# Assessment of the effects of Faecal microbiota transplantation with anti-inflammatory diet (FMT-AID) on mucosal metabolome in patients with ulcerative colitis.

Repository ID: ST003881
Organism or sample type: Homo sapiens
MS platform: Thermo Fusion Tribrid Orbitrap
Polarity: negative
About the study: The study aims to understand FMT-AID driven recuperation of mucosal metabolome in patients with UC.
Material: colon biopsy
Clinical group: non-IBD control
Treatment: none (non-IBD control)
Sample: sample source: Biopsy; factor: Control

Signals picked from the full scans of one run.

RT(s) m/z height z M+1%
407 478.2308 3.4e4 - -
409 312.1564 1.6e5 1 12
409 456.2466 1.3e5 1 19
409 388.0655 1.1e5 - -
409 339.1659 5.4e4 - -
409 715.3063 3.9e4 1 37
409 885.4335 3.8e4 - -
409 348.1332 2.7e4 - -
409 438.5671 2.5e4 - -
409 450.0805 2.3e4 - -
409 177.9029 2.3e4 - -
409 613.7821 2.1e4 - -
409 375.1522 2.1e4 - -
409 643.7876 1.9e4 2 79
409 746.2864 1.9e4 - -
411 131.0711 1.7e5 - -
411 160.9353 1.3e5 - -
411 683.4470 5.8e4 1 38
411 199.0585 4.4e4 - -
411 261.1245 2.8e4 - -
411 280.0826 2.1e4 - -
411 551.7598 2.1e4 - -
411 446.2049 1.8e4 - -
412 376.1516 1.3e5 - -
412 342.1671 2.5e4 - -
412 500.2367 2.0e4 - -
412 428.2881 1.9e4 - -
414 159.0661 2.9e5 - -
414 531.2791 2.5e5 1 25
414 616.3320 7.0e4 1 23
414 628.2957 6.5e4 1 28
416 118.0408 6.8e4 - -
416 149.0242 6.1e4 - -
416 402.1344 5.3e4 - -
416 649.3559 4.4e4 2 60
416 332.1254 3.9e4 - -
416 326.2087 3.8e4 - -
416 243.1714 3.2e4 - -
416 233.1030 2.9e4 - -
416 567.2561 2.5e4 - -
416 256.0804 2.1e4 - -
416 604.2305 2.0e4 - -
416 253.9188 2.0e4 - -
416 490.1958 1.7e4 - -
418 385.2460 1.0e5 1 19
418 118.9326 2.1e4 - -
418 723.3883 2.0e4 - -
418 241.0120 1.9e4 - -
419 677.8668 8.4e4 2 68
419 592.2488 4.5e4 2 71
419 543.2791 4.2e4 - -
419 463.1841 3.2e4 - -
419 673.7582 3.1e4 2 76
419 375.1300 2.8e4 - -
419 303.0447 2.6e4 - -
419 448.2417 2.3e4 - -
419 421.2227 1.9e4 - -
421 413.2046 9.0e4 - -
421 401.2044 3.4e4 - -
421 545.2734 3.0e4 - -
421 603.3196 2.3e4 - -
423 434.1307 2.2e5 1 16
423 333.1129 8.1e4 - -
423 344.1830 7.5e4 - -
423 604.2781 7.3e4 1 26
423 575.7348 3.2e4 - -
423 447.1923 2.9e4 - -
423 535.2529 2.9e4 - -
423 327.1171 2.7e4 - -
423 400.2206 2.4e4 - -
423 661.2989 2.0e4 - -
423 705.3476 1.8e4 - -
425 316.1880 5.3e4 - -
425 433.1732 5.3e4 - -
425 510.2576 3.7e4 - -
425 500.2731 3.7e4 - -
425 416.1502 1.9e4 - -
425 556.2996 1.9e4 - -
425 415.1665 1.9e4 - -
425 685.3545 1.7e4 - -
425 273.0340 1.7e4 - -
426 661.8716 1.7e5 2 72
426 812.9059 6.8e4 2 77
426 515.2841 5.9e4 1 23
426 622.2849 4.8e4 1 23
426 387.1714 2.9e4 - -
426 727.2708 2.8e4 - -
426 707.3164 2.1e4 - -
426 203.0925 2.1e4 - -
426 700.8115 1.8e4 - -
426 441.2360 1.7e4 - -
428 784.4951 1.8e5 1 38
428 856.3831 1.3e5 1 46
428 488.1714 5.1e4 - -
428 638.4257 3.7e4 - -
428 605.2223 3.4e4 - -
428 614.3527 3.3e4 - -
428 524.2732 2.3e4 - -
428 461.2259 2.2e4 - -
428 757.3746 2.2e4 - -
428 229.1194 1.9e4 - -
428 632.2251 1.7e4 - -
430 327.0724 2.2e5 1 15
430 154.0144 1.3e5 - -
430 371.1939 1.1e5 1 17
430 754.3609 7.6e4 2 73
430 638.3223 6.0e4 2 58
430 912.5540 5.2e4 - -
430 358.1987 4.5e4 - -
430 273.0917 2.5e4 - -
430 544.2637 2.2e4 - -
430 395.0600 2.0e4 - -
430 585.3990 1.9e4 - -
430 607.2741 1.8e4 - -
432 652.2958 2.7e5 1 31
432 615.3480 2.0e5 1 29
432 544.2784 8.0e4 1 28
432 383.1928 5.1e4 - -
432 662.1584 2.8e4 - -
432 328.1517 2.5e4 - -
433 401.2409 1.5e5 1 19
433 363.1201 5.6e4 - -
433 606.2539 3.9e4 - -
433 602.3162 3.8e4 - -
433 503.2300 2.6e4 - -
433 813.9245 2.0e4 - -
435 585.3083 2.9e4 - -
435 378.1675 2.8e4 - -
435 576.2360 2.3e4 - -
435 462.1502 2.3e4 - -
435 457.1582 2.2e4 - -
435 714.4053 2.1e4 - -
435 501.2685 1.7e4 - -
437 256.0762 8.4e4 - -
437 830.4505 4.8e4 - -
437 589.7957 4.1e4 2 42
437 555.2791 3.3e4 - -
437 309.1071 2.5e4 - -
437 413.2410 2.1e4 - -
439 401.2046 1.3e5 1 18
439 373.2096 1.2e5 1 17
439 357.0894 4.8e4 - -
439 612.3371 4.0e4 - -
439 356.1467 3.1e4 - -
439 679.3188 3.0e4 - -
439 436.2052 2.3e4 - -
439 304.1152 2.2e4 - -
439 409.1865 2.2e4 - -
440 692.8536 7.4e4 - -
440 630.2639 5.0e4 1 34
440 528.2294 3.7e4 - -
440 536.3210 2.3e4 - -
440 529.2631 2.2e4 - -
440 668.8309 2.2e4 - -
440 454.2678 1.7e4 - -
442 746.3706 5.8e4 2 85
442 559.3104 5.3e4 - -
442 504.2293 5.0e4 - -
442 653.3164 4.5e4 - -
442 257.1032 4.2e4 - -
442 523.2378 3.5e4 - -
442 200.0352 3.3e4 - -
442 472.2418 3.0e4 - -
442 541.3000 2.2e4 - -
442 465.1996 2.2e4 - -
442 471.2578 2.0e4 - -
442 209.0455 2.0e4 - -
442 233.0067 1.9e4 - -
442 498.2152 1.9e4 - -
442 204.0665 1.8e4 - -
444 729.3803 2.4e5 1 33
444 597.7356 1.4e5 - -
444 672.3224 5.9e4 - -
444 243.1351 5.2e4 - -
444 525.3048 4.9e4 1 29
444 442.2313 2.8e4 - -
444 225.0076 2.4e4 - -
444 199.0587 2.3e4 - -
444 172.0402 2.2e4 - -
444 696.3583 2.2e4 - -
444 370.1623 1.8e4 - -
444 518.2629 1.7e4 - -
445 502.2526 2.4e5 - -
445 786.4017 2.3e5 1 37
445 746.3384 1.3e5 1 40
445 802.9019 6.4e4 2 92
445 615.3005 4.9e4 - -
445 444.2470 4.5e4 - -
445 740.3485 3.9e4 - -
445 429.2359 3.1e4 - -
445 328.2245 2.8e4 - -
445 657.3470 2.3e4 - -
445 731.8334 1.9e4 - -
447 745.8986 2.5e5 2 76
447 528.2683 1.3e5 1 24
447 241.0653 7.3e4 - -
447 427.2193 4.6e4 - -
447 700.3174 4.6e4 - -
447 371.2303 4.4e4 - -
447 587.3056 4.3e4 - -
447 500.3098 1.9e4 - -
449 391.1992 1.7e5 1 21
449 277.1559 4.5e4 - -
449 293.1145 4.3e4 - -
449 415.2202 3.4e4 - -
449 443.2516 2.8e4 - -
449 455.2518 2.6e4 - -
449 563.1979 2.5e4 - -
449 568.7735 1.9e4 - -
451 845.8878 1.6e5 2 101
451 659.3062 3.7e4 - -
451 383.2304 3.5e4 - -
451 658.3065 3.5e4 - -
451 763.4196 3.1e4 - -
451 276.0991 2.2e4 - -
451 329.1244 2.1e4 - -
452 180.8995 2.0e5 - -
452 136.9096 9.7e4 - -
452 595.2747 2.2e4 - -
452 440.2520 2.1e4 - -
454 744.3912 2.5e5 1 37
454 721.3829 8.6e4 2 68
454 208.0614 6.3e4 - -
454 448.2207 5.1e4 - -
454 203.0924 4.4e4 - -
454 344.2194 3.7e4 - -
454 843.4964 3.6e4 - -
454 512.2732 1.8e4 - -
456 248.1041 1.4e5 - -
456 677.3277 8.2e4 - -
456 340.2244 6.9e4 - -
456 458.2627 5.2e4 - -
456 527.2154 4.6e4 - -
456 542.2841 4.4e4 - -
456 564.2677 3.7e4 - -
456 701.3011 3.0e4 - -
456 683.3746 2.8e4 - -
456 230.1034 2.3e4 - -
458 186.1134 2.4e5 - -
458 300.1930 7.7e4 - -
458 330.2037 7.4e4 - -
458 321.0950 5.8e4 - -
458 697.3902 5.4e4 - -
458 314.1725 5.3e4 - -
458 172.0977 3.8e4 - -
458 572.3055 3.7e4 - -
458 620.3057 2.9e4 - -
458 613.8167 2.9e4 2 100
458 654.3845 2.8e4 - -
458 449.2409 2.7e4 - -
459 230.9969 2.6e5 1 7
459 436.1730 1.9e5 1 21
459 826.4526 6.1e4 - -
459 314.2088 5.2e4 - -
459 514.3002 4.3e4 - -
459 470.2626 3.1e4 - -
459 486.2576 2.9e4 - -
459 545.2943 2.3e4 - -
461 915.4368 1.8e5 2 101
461 632.3787 6.7e4 - -
461 545.2738 6.3e4 1 31
461 358.1988 5.7e4 - -
461 442.2313 5.6e4 - -
461 506.1899 5.1e4 - -
461 543.2787 3.8e4 - -
461 463.2206 2.6e4 - -
461 174.0559 2.5e4 - -
461 732.3351 2.2e4 - -
461 231.0874 2.0e4 - -
463 612.2719 8.9e4 - -
463 414.2363 7.4e4 - -
463 247.1187 6.4e4 - -
463 217.1081 5.2e4 - -
463 689.3168 3.0e4 - -
463 322.1146 2.3e4 - -
465 357.2147 1.2e5 1 18
465 209.0455 1.1e5 - -
465 275.1040 7.2e4 - -
465 556.2997 6.3e4 - -
465 663.3627 6.2e4 2 72
465 591.2652 5.4e4 - -
465 372.2145 3.6e4 - -
465 577.2559 2.9e4 - -
465 417.2148 2.4e4 - -
465 431.2306 2.3e4 - -
465 586.3209 2.2e4 - -
465 624.2467 2.1e4 2 51
465 192.0665 2.0e4 - -
465 275.1137 1.9e4 - -
466 905.4633 1.5e5 2 97
466 642.3480 1.2e5 1 36
466 849.9360 1.1e5 2 102
466 781.3478 1.1e5 2 109
466 359.1253 7.2e4 - -
466 224.0564 6.6e4 - -
466 547.2893 6.4e4 - -
466 461.2083 3.0e4 - -
466 233.0431 2.9e4 - -
466 553.7196 2.9e4 - -
466 147.0450 2.5e4 - -
466 514.2890 2.3e4 - -
466 601.3206 2.2e4 - -
466 773.3819 2.1e4 - -
466 555.3155 2.1e4 - -
466 371.0989 1.8e4 - -
466 713.3677 1.7e4 - -
468 204.0666 1.3e5 - -
468 699.3698 9.9e4 1 33
468 428.2521 5.7e4 - -
468 342.2402 5.6e4 - -
468 671.3330 4.8e4 - -
468 657.3598 4.6e4 1 29
468 68.4813 4.6e4 - -
468 348.1934 3.9e4 - -
468 684.3203 3.8e4 - -
468 832.3599 3.0e4 1 41
468 524.2371 2.3e4 - -
468 486.2938 2.2e4 - -
470 485.2738 1.3e5 1 18
470 660.2995 6.3e4 2 60
470 391.1993 5.2e4 - -
470 565.2638 2.7e4 - -
470 472.2785 2.3e4 - -
470 378.2040 1.9e4 - -
472 220.0303 9.9e4 1 12
472 826.3686 9.9e4 2 80
472 345.1560 9.7e4 1 18
472 427.2570 7.1e4 - -
472 363.9536 5.7e4 - -
472 406.1990 3.4e4 - -
472 317.9479 3.4e4 - -
472 570.3267 3.2e4 - -
472 558.2793 3.0e4 - -
472 413.9361 2.5e4 - -
472 272.9507 2.4e4 - -
472 390.1712 2.4e4 - -
472 573.2903 2.3e4 - -
472 478.2317 2.2e4 - -
472 318.9558 2.2e4 - -
472 209.0019 2.2e4 - -
472 583.3473 2.1e4 - -
472 353.9246 2.0e4 - -
472 577.7967 2.0e4 - -
473 442.2680 1.2e5 1 21
473 735.3183 6.9e4 2 86
473 489.2365 4.9e4 - -
473 659.2543 4.6e4 1 30
473 718.3203 4.5e4 - -
473 338.1728 4.4e4 - -
473 206.0823 3.5e4 - -
473 415.2205 3.0e4 - -
473 301.9535 2.3e4 - -
473 501.2689 1.7e4 - -
475 179.0349 1.6e5 - -
475 195.0640 1.0e5 - -
475 471.1869 8.0e4 - -
475 715.4013 7.4e4 - -
475 622.7539 6.0e4 2 54
475 554.7187 5.7e4 2 61
475 397.2463 5.6e4 - -
475 217.1082 4.7e4 - -
475 364.1884 2.2e4 - -
475 387.2258 2.1e4 - -
475 374.2093 1.8e4 - -
477 247.0825 8.2e4 - -
477 710.8599 6.0e4 2 78
477 334.1777 5.1e4 - -
477 730.7911 3.8e4 2 70
477 607.3109 3.8e4 - -
477 429.2362 3.5e4 - -
477 441.2364 2.9e4 - -
477 488.2524 2.7e4 - -
477 443.2519 2.2e4 - -
479 138.0195 9.8e4 - -
479 270.0962 7.4e4 - -
479 691.2960 6.4e4 - -
479 189.0768 6.1e4 - -
479 157.0505 4.6e4 - -
479 557.3314 2.8e4 - -
479 443.2882 2.8e4 - -
479 577.2959 2.7e4 - -
479 466.1819 2.4e4 - -
479 437.2778 2.1e4 - -
479 500.2729 1.9e4 - -
480 241.1082 5.2e4 - -
480 504.2836 4.1e4 - -
480 560.2404 4.0e4 - -
480 690.8565 3.7e4 - -
480 340.1882 3.4e4 - -
480 255.1352 3.1e4 - -
480 456.2836 2.0e4 - -
482 815.9225 2.5e5 2 89
482 722.3305 1.3e5 - -
482 215.0328 8.0e4 - -
482 279.0390 5.4e4 - -
482 513.3049 3.7e4 - -
482 92.9279 2.7e4 - -
482 164.0352 2.2e4 - -
482 454.0772 2.0e4 - -
482 158.8466 1.7e4 - -
